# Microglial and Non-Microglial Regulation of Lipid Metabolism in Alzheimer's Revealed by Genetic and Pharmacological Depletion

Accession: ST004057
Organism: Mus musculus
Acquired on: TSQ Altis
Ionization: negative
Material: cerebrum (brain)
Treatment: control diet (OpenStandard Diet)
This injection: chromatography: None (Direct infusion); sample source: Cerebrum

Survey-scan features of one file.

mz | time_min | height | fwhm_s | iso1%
830.2 | 0.75 | 5.1e4 | 24 | -
948.6 | 0.75 | 4.8e4 | 14 | -
904.9 | 0.75 | 4.7e4 | 10 | -
981.6 | 0.75 | 4.3e4 | 19 | -
928.9 | 0.75 | 4.2e4 | 16 | -
730.5 | 0.76 | 9.1e4 | 15 | -
725.5 | 0.76 | 7.7e4 | 15 | -
698.9 | 0.76 | 6.6e4 | 13 | -
880.0 | 0.76 | 5.8e4 | 9 | -
855.6 | 0.76 | 4.8e4 | 6 | -
609.3 | 0.78 | 7.5e4 | 4 | -
718.8 | 0.78 | 7.1e4 | 13 | -
707.9 | 0.78 | 6.6e4 | 13 | -
680.4 | 0.78 | 6.3e4 | 14 | -
934.3 | 0.78 | 5.8e4 | 18 | -
801.0 | 0.78 | 5.6e4 | 10 | -
922.2 | 0.78 | 3.8e4 | 6 | -
901.3 | 0.78 | 3.5e4 | 4 | -
799.8 | 0.78 | 3.1e4 | 6 | -
983.5 | 0.78 | 2.9e4 | 7 | -
623.8 | 0.79 | 7.0e4 | 6 | -
613.4 | 0.79 | 6.6e4 | 6 | -
625.6 | 0.79 | 6.0e4 | 6 | -
759.7 | 0.79 | 5.7e4 | 4 | -
846.1 | 0.79 | 5.4e4 | 18 | -
649.7 | 0.79 | 5.4e4 | 6 | -
988.2 | 0.79 | 5.3e4 | 4 | -
949.2 | 0.79 | 3.7e4 | 6 | -
938.2 | 0.79 | 3.7e4 | 15 | -
914.7 | 0.80 | 7.6e4 | 7 | -
689.4 | 0.80 | 6.6e4 | 7 | -
724.3 | 0.80 | 6.2e4 | 10 | -
951.3 | 0.80 | 5.6e4 | 17 | -
959.9 | 0.80 | 5.1e4 | 10 | -
976.1 | 0.80 | 4.4e4 | 9 | -
715.7 | 0.80 | 4.0e4 | 5 | -
870.6 | 0.80 | 3.8e4 | 16 | -
679.0 | 0.82 | 9.5e4 | 8 | -
903.2 | 0.82 | 5.9e4 | 12 | -
677.4 | 0.82 | 5.6e4 | 15 | -
795.9 | 0.82 | 5.4e4 | 8 | -
991.4 | 0.82 | 5.0e4 | 5 | 90
860.1 | 0.82 | 5.0e4 | 5 | -
736.8 | 0.82 | 4.8e4 | 8 | -
959.1 | 0.82 | 3.8e4 | 9 | -
977.6 | 0.82 | 3.3e4 | 6 | -
827.8 | 0.82 | 2.9e4 | 3 | -
860.9 | 0.83 | 8.0e4 | 7 | -
783.6 | 0.83 | 7.8e4 | 6 | -
798.5 | 0.83 | 7.1e4 | 14 | -
972.2 | 0.83 | 6.1e4 | 7 | 81
858.1 | 0.83 | 5.7e4 | 6 | -
652.7 | 0.83 | 5.5e4 | 10 | -
720.0 | 0.83 | 5.4e4 | 7 | -
911.8 | 0.83 | 4.1e4 | 14 | -
921.1 | 0.83 | 4.1e4 | 11 | -
899.8 | 0.83 | 4.0e4 | 12 | -
754.6 | 0.84 | 8.7e4 | 17 | 63
654.1 | 0.84 | 8.2e4 | 4 | -
778.7 | 0.84 | 8.1e4 | 15 | -
603.2 | 0.84 | 7.8e4 | 14 | -
804.9 | 0.84 | 6.4e4 | 10 | -
667.6 | 0.84 | 6.4e4 | 11 | -
828.6 | 0.84 | 6.2e4 | 5 | -
770.1 | 0.84 | 5.9e4 | 5 | -
902.5 | 0.84 | 5.7e4 | 11 | -
712.4 | 0.84 | 4.8e4 | 12 | -
914.3 | 0.84 | 4.4e4 | 3 | -
647.5 | 0.84 | 4.4e4 | 6 | -
716.5 | 0.86 | 8.4e4 | 6 | -
681.2 | 0.86 | 7.0e4 | 10 | 69
947.7 | 0.86 | 5.7e4 | 9 | -
939.5 | 0.86 | 4.6e4 | 7 | -
998.1 | 0.86 | 4.5e4 | 14 | -
739.4 | 0.87 | 7.9e4 | 6 | -
754.1 | 0.87 | 6.6e4 | 9 | -
801.4 | 0.87 | 5.9e4 | 7 | -
853.7 | 0.87 | 5.4e4 | 32 | -
710.9 | 0.87 | 4.7e4 | 4 | -
829.9 | 0.87 | 4.4e4 | 4 | -
701.3 | 0.88 | 8.6e4 | 8 | 60
714.8 | 0.88 | 7.3e4 | 11 | -
669.9 | 0.88 | 6.5e4 | 18 | -
990.6 | 0.88 | 5.5e4 | 2 | -
842.2 | 0.90 | 8.3e4 | 4 | -
743.0 | 0.90 | 7.6e4 | 10 | -
787.0 | 0.90 | 6.8e4 | 6 | -
694.0 | 0.90 | 6.7e4 | 13 | -
745.1 | 0.90 | 6.1e4 | 5 | -
631.1 | 0.90 | 5.5e4 | 7 | -
810.0 | 0.90 | 5.3e4 | 7 | -
912.2 | 0.90 | 5.0e4 | 9 | -
929.7 | 0.90 | 2.9e4 | 9 | -
844.2 | 0.91 | 7.2e4 | 6 | -
799.5 | 0.91 | 6.6e4 | 22 | -
694.9 | 0.91 | 5.6e4 | 12 | -
996.6 | 0.91 | 5.5e4 | 10 | -
680.0 | 0.91 | 5.0e4 | 5 | -
932.2 | 0.91 | 4.0e4 | 11 | -
873.8 | 0.91 | 3.6e4 | 10 | -
966.1 | 0.91 | 3.5e4 | 6 | -
962.7 | 0.91 | 3.4e4 | 14 | -
605.0 | 0.92 | 9.2e4 | 19 | -
733.3 | 0.92 | 5.6e4 | 9 | -
954.4 | 0.92 | 4.3e4 | 4 | -
632.0 | 0.94 | 7.0e4 | 9 | -
719.6 | 0.94 | 5.6e4 | 4 | -
780.9 | 0.95 | 6.2e4 | 6 | -
942.3 | 0.95 | 5.9e4 | 3 | -
985.2 | 0.95 | 4.5e4 | 13 | -
759.6 | 0.96 | 5.6e4 | 10 | -
947.4 | 0.96 | 3.5e4 | 7 | -
